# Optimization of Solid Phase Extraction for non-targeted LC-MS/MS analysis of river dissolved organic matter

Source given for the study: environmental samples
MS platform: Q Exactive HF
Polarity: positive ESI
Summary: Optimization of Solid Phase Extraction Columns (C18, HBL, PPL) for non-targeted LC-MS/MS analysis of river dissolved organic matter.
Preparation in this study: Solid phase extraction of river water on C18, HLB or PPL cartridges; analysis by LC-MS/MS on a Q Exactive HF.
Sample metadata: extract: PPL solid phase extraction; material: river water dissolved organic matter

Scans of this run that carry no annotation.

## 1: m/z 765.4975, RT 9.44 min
m/z          I(rel)
-------------------------
765.4988     100.0
303.3230     10.7
621.4158     5.8
232.7392     5.3
428.8799     5.1

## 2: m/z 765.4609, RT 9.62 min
m/z          I(rel)
-------------------------
621.4176     100.0
765.4527     71.2
693.4415     54.0
724.7300     5.7
235.1772     5.4
402.1019     5.1
332.2140     4.8
186.2018     4.5
70.8779      4.4

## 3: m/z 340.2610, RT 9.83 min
m/z          I(rel)
-------------------------
74.0970      100.0
98.9846      44.6
57.0706      15.0
220.1165     9.9
155.0463     4.4
96.0802      3.6
186.8277     3.2
95.0858      3.2
210.2436     2.9

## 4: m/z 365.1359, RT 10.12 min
m/z          I(rel)
-------------------------
365.1353     100.0
303.3231     10.7
123.1171     7.5
57.0705      6.7
81.0700      6.5
95.0859      5.6
219.1785     5.5

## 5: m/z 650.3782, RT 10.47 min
m/z          I(rel)
-------------------------
147.0474     100.0
95.0164      47.5
217.0844     29.5
145.0678     21.6
77.0060      21.1
191.0732     20.6
89.0602      20.5
239.0944     15.3
74.0971      13.0
189.0938     10.9
165.0572     9.7
303.3364     7.9
121.0318     7.6
59.0499      4.6
91.0578      4.4
117.0739     4.1
133.0857     4.1
119.0162     3.6

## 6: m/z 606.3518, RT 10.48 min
m/z          I(rel)
-------------------------
147.0472     100.0
95.0163      61.0
77.0059      27.5
145.0684     20.5
191.0729     19.9
239.0963     14.5
89.0603      13.5
165.0573     11.1
74.0970      10.4
121.0316     9.4
59.0498      9.1
189.0942     7.6
117.0728     7.1
91.0574      5.7
161.0989     3.7
118.0322     3.5
521.9990     3.0
114.1457     2.7

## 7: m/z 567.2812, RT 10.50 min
m/z          I(rel)
-------------------------
567.2805     100.0
90.9772      21.2
226.9517     15.7
158.9641     10.2
74.0969      5.2
71.0862      5.1
63.0298      4.3
59.0497      4.1
57.0705      3.8
303.3348     2.8
420.6755     2.3

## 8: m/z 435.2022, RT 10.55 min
m/z          I(rel)
-------------------------
435.2024     100.0
219.9756     17.7
367.1637     14.7
71.0861      10.5
57.0706      10.3
89.0601      8.9
85.1018      8.3
303.3186     8.2
105.0709     6.8
378.1638     5.2
74.0976      5.1
59.0499      5.0

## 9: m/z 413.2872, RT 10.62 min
m/z          I(rel)
-------------------------
413.2851     100.0
303.3216     14.0
91.0546      6.6
355.2798     5.6
304.7780     5.4
81.0708      5.0
74.0606      5.0
397.4851     4.6
388.1311     4.5
72.0814      4.1

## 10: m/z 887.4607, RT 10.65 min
m/z          I(rel)
-------------------------
887.4604     100.0
383.2039     21.4
455.2276     15.9
269.1361     7.9
641.3057     4.6
773.3879     4.5
303.3368     4.4
875.1738     3.7
157.8145     3.5
109.0071     2.9

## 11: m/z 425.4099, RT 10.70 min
m/z          I(rel)
-------------------------
74.0970      100.0
357.1462     19.1
217.2495     11.7
57.0706      11.2
335.2930     6.0
95.0857      5.9
81.0705      4.4
303.3373     3.6
123.1171     3.0
109.1017     2.7
67.0546      2.6
352.3193     2.5

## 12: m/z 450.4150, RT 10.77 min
m/z          I(rel)
-------------------------
74.0970      100.0
217.1967     15.1
57.0706      12.3
217.1701     11.1
303.3186     5.2
104.9198     3.6
381.9515     3.5
89.0598      3.4
113.9091     3.3
71.0314      3.1

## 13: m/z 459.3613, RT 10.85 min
m/z          I(rel)
-------------------------
74.0971      100.0
303.3286     9.7
405.0402     6.4
329.9234     5.7
131.9135     5.5
57.0705      5.4
232.9410     4.9

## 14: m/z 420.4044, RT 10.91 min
m/z          I(rel)
-------------------------
74.0971      100.0
217.4960     14.6
57.0705      10.9
212.5273     2.0

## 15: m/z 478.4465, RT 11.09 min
m/z          I(rel)
-------------------------
74.0970      100.0
217.7923     24.3
303.3298     10.4
57.0706      10.0
281.7784     5.5
195.2357     5.4
132.1029     5.0
59.9674      4.8
54.8928      4.7
100.1393     4.7

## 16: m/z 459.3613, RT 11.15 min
m/z          I(rel)
-------------------------
74.0970      100.0
217.0513     35.2
57.0706      14.5
303.3389     14.0
433.3723     6.3
293.9130     6.0
410.3002     5.8
258.9206     5.5
152.8993     5.4
234.7762     5.2
131.8314     5.2

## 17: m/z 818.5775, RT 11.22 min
m/z          I(rel)
-------------------------
74.0970      100.0
217.0745     21.9
57.0705      16.4
303.3298     5.9
666.2642     3.3

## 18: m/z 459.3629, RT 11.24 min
m/z          I(rel)
-------------------------
74.0970      100.0
217.8375     28.0
57.0706      11.8
303.3320     9.6
245.2845     5.1
338.3353     4.7
247.0806     4.6
69.9489      4.4

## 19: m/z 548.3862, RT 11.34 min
m/z          I(rel)
-------------------------
74.0970      100.0
57.0705      15.8
303.3449     10.5
224.0186     6.5
146.0720     6.3
60.0428      6.2
58.0512      5.5

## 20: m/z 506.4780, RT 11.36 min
m/z          I(rel)
-------------------------
74.0971      100.0
217.9882     31.0
57.0704      15.1
303.3282     7.0

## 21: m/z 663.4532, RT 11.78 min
m/z          I(rel)
-------------------------
495.2656     100.0
439.2036     64.8
383.1396     50.8
327.0779     42.9
551.3284     34.4
57.0706      26.1
607.3862     9.5
303.3441     4.5
445.1472     4.4
55.0283      4.2
590.9180     3.9
303.3109     3.4

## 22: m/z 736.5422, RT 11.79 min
m/z          I(rel)
-------------------------
74.0970      100.0
57.0706      14.8
495.2657     10.2
439.2030     6.6
551.3290     5.6
607.3912     4.0
383.1403     3.7
327.0772     2.0

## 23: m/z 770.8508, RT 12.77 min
m/z          I(rel)
-------------------------
226.9513     100.0
90.9772      56.7
158.9642     52.6
303.3099     11.4
303.3481     7.9
362.9251     6.4
337.7715     5.9
159.8870     5.4
117.8818     5.3
80.8902      5.0
240.8041     5.0

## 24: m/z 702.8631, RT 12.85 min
m/z          I(rel)
-------------------------
226.9513     100.0
158.9640     68.7
90.9771      62.8
303.3280     9.4
226.9271     6.7
200.9065     4.5
177.0299     4.2
656.3928     4.2
67.9521      4.0

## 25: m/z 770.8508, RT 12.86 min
m/z          I(rel)
-------------------------
226.9516     100.0
90.9772      63.0
158.9640     59.7
303.3290     18.9
357.9010     6.0
470.6947     5.7
207.0425     5.5
109.8423     5.3

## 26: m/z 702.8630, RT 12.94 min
m/z          I(rel)
-------------------------
226.9513     100.0
90.9771      69.2
158.9640     60.2
362.9277     5.2
225.1081     4.7
599.9094     3.5
100.8521     3.4
154.8627     3.2
61.9551      3.0
226.9308     2.2

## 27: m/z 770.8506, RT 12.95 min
m/z          I(rel)
-------------------------
226.9515     100.0
90.9771      74.6
158.9643     58.4
303.3219     13.0
362.9275     8.0
206.9190     6.3
768.0869     5.3
241.0989     5.0
180.0081     4.9
125.1138     4.5
590.0173     4.4

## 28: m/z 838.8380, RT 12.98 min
m/z          I(rel)
-------------------------
226.9514     100.0
158.9640     53.8
90.9771      39.4
362.9251     13.9
303.3413     8.8
588.2988     6.5
303.3076     5.9
202.2391     5.3
143.0286     5.0
136.8441     4.8
64.9061      4.4

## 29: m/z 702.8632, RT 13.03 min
m/z          I(rel)
-------------------------
226.9512     100.0
90.9771      56.1
158.9642     53.4
362.9268     5.3
177.8809     3.3
328.0154     2.8
111.9647     2.8
359.4244     2.7
418.6591     2.6

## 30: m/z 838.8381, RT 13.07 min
m/z          I(rel)
-------------------------
226.9516     100.0
158.9641     69.8
90.9772      53.1
362.9270     18.6
303.3495     7.9
303.3151     7.6
83.0975      5.5
165.8019     5.4
87.8794      5.1
165.9651     4.7
87.9266      4.6

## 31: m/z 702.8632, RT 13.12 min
m/z          I(rel)
-------------------------
226.9514     100.0
90.9771      87.8
158.9642     68.0
303.3215     8.3
362.9201     6.4
383.8257     3.8
55.9798      3.6
145.9469     3.4
65.8889      3.4
63.9597      3.3
487.8337     3.3

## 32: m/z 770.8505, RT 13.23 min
m/z          I(rel)
-------------------------
226.9512     100.0
90.9772      53.3
158.9641     51.7
362.9243     13.4
175.9211     4.7
303.3219     4.6
259.9861     4.2

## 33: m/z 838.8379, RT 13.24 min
m/z          I(rel)
-------------------------
226.9514     100.0
90.9772      48.0
158.9641     42.1
362.9242     14.4
430.9128     9.2
303.3152     5.7
285.8182     5.6
464.2475     5.5
336.8385     5.3
483.8462     5.2
60.9345      5.0
265.8515     4.7
66.8876      4.7

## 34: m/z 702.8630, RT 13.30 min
m/z          I(rel)
-------------------------
226.9514     100.0
158.9641     71.0
90.9771      69.9
303.3412     6.2
362.9265     4.3
635.8660     3.2
107.1199     2.7
629.3587     2.7

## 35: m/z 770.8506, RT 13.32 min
m/z          I(rel)
-------------------------
226.9514     100.0
158.9640     57.5
90.9771      56.7
362.9263     8.6
226.9268     7.2
493.2243     4.5
294.9391     4.4
685.2506     4.4
549.7288     4.0
305.0736     3.9
107.9651     3.8
59.9443      3.6

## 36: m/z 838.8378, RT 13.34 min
m/z          I(rel)
-------------------------
226.9515     100.0
90.9771      54.1
158.9640     45.9
362.9252     14.4
430.9083     5.2
58.9769      5.1
61.9886      4.9
155.8459     4.3

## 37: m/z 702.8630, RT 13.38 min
m/z          I(rel)
-------------------------
226.9515     100.0
90.9771      71.6
158.9640     58.0
303.3193     7.0
362.9240     5.3
294.9374     3.6
303.3541     3.4
462.4844     3.2
219.1768     3.2
104.0981     3.0
290.9552     2.9
372.4444     2.8

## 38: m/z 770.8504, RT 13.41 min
m/z          I(rel)
-------------------------
226.9515     100.0
158.9640     52.8
90.9771      48.5
362.9262     11.5
303.3293     11.2
720.6469     4.2
321.2034     4.1
293.1829     3.5

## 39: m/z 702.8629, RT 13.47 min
m/z          I(rel)
-------------------------
226.9515     100.0
90.9771      87.3
158.9642     69.1
303.3318     8.6
362.9247     7.2
226.9274     6.1
244.0894     3.6

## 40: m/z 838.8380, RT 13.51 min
m/z          I(rel)
-------------------------
226.9513     100.0
158.9642     48.2
90.9771      40.2
362.9263     13.4
303.3182     13.1
294.9383     5.8
107.9392     5.0
351.0479     4.8
663.8752     4.2
191.1445     4.0

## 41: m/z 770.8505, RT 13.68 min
m/z          I(rel)
-------------------------
226.9511     100.0
90.9771      58.4
158.9641     57.3
362.9268     8.6
263.8221     4.8
737.3463     4.7
297.0047     4.6

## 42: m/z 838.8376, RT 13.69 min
m/z          I(rel)
-------------------------
226.9513     100.0
158.9640     51.0
90.9771      42.6
303.3314     16.6
362.9255     16.0
294.9387     7.9
138.9081     5.7
816.0428     5.5
249.9263     5.2
225.9570     4.3

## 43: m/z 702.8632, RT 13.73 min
m/z          I(rel)
-------------------------
226.9515     100.0
90.9771      78.3
158.9642     68.6
223.7916     6.9
362.9266     5.6
294.9408     4.0
310.9539     3.8
173.9598     3.4
54.9016      3.1

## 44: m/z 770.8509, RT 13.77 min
m/z          I(rel)
-------------------------
226.9516     100.0
90.9771      61.4
158.9641     59.4
303.3299     13.1
362.9267     8.8
145.0610     4.4
192.9796     4.4

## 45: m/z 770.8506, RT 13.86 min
m/z          I(rel)
-------------------------
226.9515     100.0
158.9641     62.6
90.9772      55.6
303.3242     14.1
362.9249     10.2
226.9272     7.0
277.8881     4.6

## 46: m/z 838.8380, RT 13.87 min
m/z          I(rel)
-------------------------
226.9515     100.0
158.9642     49.2
90.9772      42.9
362.9258     20.8
303.3377     14.9
294.9374     7.6
703.4457     6.8
66.9558      5.6
833.2019     5.4
144.9629     5.2

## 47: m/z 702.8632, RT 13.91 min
m/z          I(rel)
-------------------------
226.9512     100.0
90.9772      63.5
158.9638     53.3
362.9232     5.4
636.9633     4.0
223.9645     3.7
651.3600     3.7
593.5449     3.6
190.1055     3.4
573.1691     3.4
535.3751     3.2
199.0535     3.1
55.0036      3.0
474.1767     2.9

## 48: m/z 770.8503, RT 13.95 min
m/z          I(rel)
-------------------------
226.9513     100.0
90.9771      56.8
158.9640     55.5
362.9260     11.0
294.9388     3.6
430.9130     2.3

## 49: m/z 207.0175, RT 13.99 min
m/z          I(rel)
-------------------------
115.9643     100.0
133.9747     42.8
184.0016     12.9
116.9722     9.4
156.9908     6.3
142.9753     3.3
165.9911     3.0

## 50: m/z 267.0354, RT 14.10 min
m/z          I(rel)
-------------------------
91.0578      100.0
73.0474      92.4
229.0014     45.9
218.8068     39.4
249.0523     25.5
267.0345     25.3
252.9831     20.8
265.0187     17.6
218.8316     15.1
251.0036     12.0
225.0413     11.5
227.0221     11.3
103.9832     10.0

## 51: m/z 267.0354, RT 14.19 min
m/z          I(rel)
-------------------------
91.0579      100.0
73.0475      84.4
229.0019     38.6
252.9825     26.9
267.0348     20.9
265.0198     19.7
218.8210     12.4
227.0218     11.1
247.0110     9.7
251.0047     8.7
248.9884     7.5
249.0522     7.2
218.7949     6.4
225.0424     5.1
211.0274     4.7
159.0217     4.4
184.9182     3.5

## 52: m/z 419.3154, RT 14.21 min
m/z          I(rel)
-------------------------
71.0861      100.0
149.0235     84.9
85.1015      49.6
57.0705      44.4
218.2598     23.0
303.3257     7.8
176.9960     6.6
124.0334     6.5
256.7707     5.4
68.0978      4.9

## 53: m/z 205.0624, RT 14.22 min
m/z          I(rel)
-------------------------
205.0625     100.0
55.0185      68.1
187.0518     53.8
111.0205     7.4
149.0358     4.5
167.0560     4.1
159.0563     3.5
68.0498      2.9
133.0413     2.6
162.1027     2.5
166.1186     2.3
121.1016     2.2
72.0815      2.2
188.1014     2.2
109.0765     2.2
121.0764     2.1
97.0764      2.0
123.0909     2.0

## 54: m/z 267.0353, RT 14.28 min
m/z          I(rel)
-------------------------
91.0578      100.0
73.0474      85.3
229.0015     31.8
252.9832     27.7
267.0352     20.6
265.0193     20.4
227.0217     10.2
249.0506     7.4
211.0266     6.9
221.0050     6.6
220.9815     6.5
247.0110     5.1
114.0733     4.8
225.0435     4.0
75.0265      3.8
55.0185      3.4
248.9918     3.2
216.0496     3.1

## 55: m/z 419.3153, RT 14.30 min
m/z          I(rel)
-------------------------
71.0861      100.0
149.0234     75.8
57.0706      56.5
85.1017      53.8
234.0564     5.7
235.1438     5.7

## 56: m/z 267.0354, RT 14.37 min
m/z          I(rel)
-------------------------
91.0578      100.0
73.0474      97.5
229.0015     37.4
252.9829     28.4
267.0344     24.7
265.0194     16.6
227.0224     8.9
251.0036     6.0
247.0111     5.4
248.9885     5.4
225.0427     5.2
249.0496     4.5
256.2177     4.3
61.0106      4.1
250.9680     4.0
178.0253     3.4
62.9561      3.2

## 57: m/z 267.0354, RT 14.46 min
m/z          I(rel)
-------------------------
73.0475      100.0
91.0579      96.3
229.0018     36.1
252.9841     26.1
265.0208     19.0
267.0342     14.9
227.0228     12.4
225.0434     9.2
247.0120     9.2
251.0041     6.1
211.0283     4.2
172.9771     3.5
236.1446     3.1

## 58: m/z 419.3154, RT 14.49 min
m/z          I(rel)
-------------------------
71.0862      100.0
149.0235     89.3
57.0706      43.8
85.1017      39.7
163.0859     7.0
271.8409     6.9
78.9382      6.2
176.1282     5.9
80.9223      5.9

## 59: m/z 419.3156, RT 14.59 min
m/z          I(rel)
-------------------------
71.0861      100.0
149.0234     77.2
85.1016      55.0
57.0706      51.8
224.2697     9.9
107.0292     5.1

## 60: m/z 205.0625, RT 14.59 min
m/z          I(rel)
-------------------------
205.0624     100.0
55.0186      75.6
187.0519     58.8
111.0209     9.0
149.0355     7.2
159.0567     6.5
167.0554     4.4
133.0411     4.2
188.1186     2.6
111.0919     1.8
162.1022     1.8
149.0246     1.7
83.9419      1.6

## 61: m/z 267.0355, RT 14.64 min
m/z          I(rel)
-------------------------
73.0474      100.0
91.0578      96.5
229.0012     32.1
252.9835     25.7
265.0182     19.5
267.0338     19.3
249.0515     11.7
227.0230     8.4
211.0280     5.8
247.0118     4.7
67.9355      4.4
248.9897     4.1
261.8851     3.9
251.0047     3.8
159.0209     3.6
61.0113      3.5
89.0931      3.5
219.8763     3.4

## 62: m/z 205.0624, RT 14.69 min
m/z          I(rel)
-------------------------
205.0623     100.0
55.0185      63.6
187.0518     52.5
111.0210     8.3
159.0569     5.4
149.0363     3.9
167.0551     2.4
133.0411     2.1
114.0815     1.7
105.0103     1.6
162.1019     1.5
56.0495      1.3

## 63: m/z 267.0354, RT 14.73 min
m/z          I(rel)
-------------------------
91.0579      100.0
73.0474      91.2
229.0015     37.5
252.9833     29.7
267.0339     23.0
265.0199     22.8
251.0038     9.6
227.0212     7.5
225.0429     7.4
249.0518     6.4
211.0264     6.2
247.0110     4.9
67.9354      4.8
224.8493     4.6
205.2633     4.2

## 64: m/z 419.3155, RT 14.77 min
m/z          I(rel)
-------------------------
71.0862      100.0
149.0233     81.2
85.1017      51.5
57.0706      49.5
224.2729     7.9
251.7990     5.8
147.8664     5.4
287.1243     5.0

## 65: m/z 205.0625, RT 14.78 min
m/z          I(rel)
-------------------------
205.0625     100.0
55.0185      69.7
187.0519     56.5
149.0361     6.1
111.0208     5.2
159.0567     5.1
133.0412     4.9
167.0554     1.8
70.0654      1.8
72.0817      1.6
55.9431      1.6
123.0924     1.6

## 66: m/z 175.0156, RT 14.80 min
m/z          I(rel)
-------------------------
55.0186      100.0
175.0155     34.6
134.0712     5.4
147.0202     4.3
151.9389     3.9
148.0874     3.7
135.0787     3.6
107.0605     3.1
147.0791     2.5
95.0610      2.3
147.1164     2.3

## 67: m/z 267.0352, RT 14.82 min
m/z          I(rel)
-------------------------
73.0474      100.0
91.0579      91.3
229.0010     37.8
252.9837     25.0
267.0338     16.2
265.0192     15.9
227.0226     14.9
225.0422     7.3
211.0264     7.2
251.0048     6.6
247.0114     5.8
248.9899     4.7
192.9818     3.8

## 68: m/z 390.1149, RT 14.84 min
m/z          I(rel)
-------------------------
283.0305     100.0
285.0455     59.7
301.0414     7.3
78.9146      6.6
107.8919     5.9

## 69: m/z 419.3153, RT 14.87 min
m/z          I(rel)
-------------------------
71.0861      100.0
149.0236     79.3
85.1017      55.6
57.0706      46.1
225.2817     12.1
143.8790     6.5

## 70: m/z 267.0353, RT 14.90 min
m/z          I(rel)
-------------------------
91.0578      100.0
73.0474      95.7
229.0019     33.2
252.9829     25.2
265.0193     15.3
267.0336     15.0
227.0220     12.0
251.0041     7.6
225.0436     6.6
211.0275     6.2
247.0112     5.2
240.9467     2.9
253.9576     2.8
75.0270      2.8

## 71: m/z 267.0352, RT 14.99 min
m/z          I(rel)
-------------------------
91.0578      100.0
73.0474      93.7
229.0017     34.8
252.9832     32.3
265.0197     23.3
267.0338     23.1
227.0227     13.0
251.0033     7.8
247.0112     6.7
225.0424     6.1
211.0277     4.6
114.0731     4.3
223.0283     4.0
253.9542     3.4
240.9471     3.3
248.9887     3.2
192.9828     3.2
75.0269      2.9

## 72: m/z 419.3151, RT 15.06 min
m/z          I(rel)
-------------------------
71.0861      100.0
149.0233     81.2
57.0705      49.0
85.1017      44.5
78.0557      5.5
103.1188     5.5
110.8483     5.2

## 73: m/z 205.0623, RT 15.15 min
m/z          I(rel)
-------------------------
205.0624     100.0
55.0185      64.0
187.0519     51.4
111.0208     7.1
159.0573     6.2
149.0353     5.8
167.0551     4.6
133.0412     3.1
105.0106     1.5
121.0413     1.4

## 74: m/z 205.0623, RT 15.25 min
m/z          I(rel)
-------------------------
205.0624     100.0
55.0185      66.7
187.0518     55.9
111.0209     8.5
159.0571     6.1
167.0559     4.7
149.0356     4.6
133.0417     4.0
121.0412     1.5
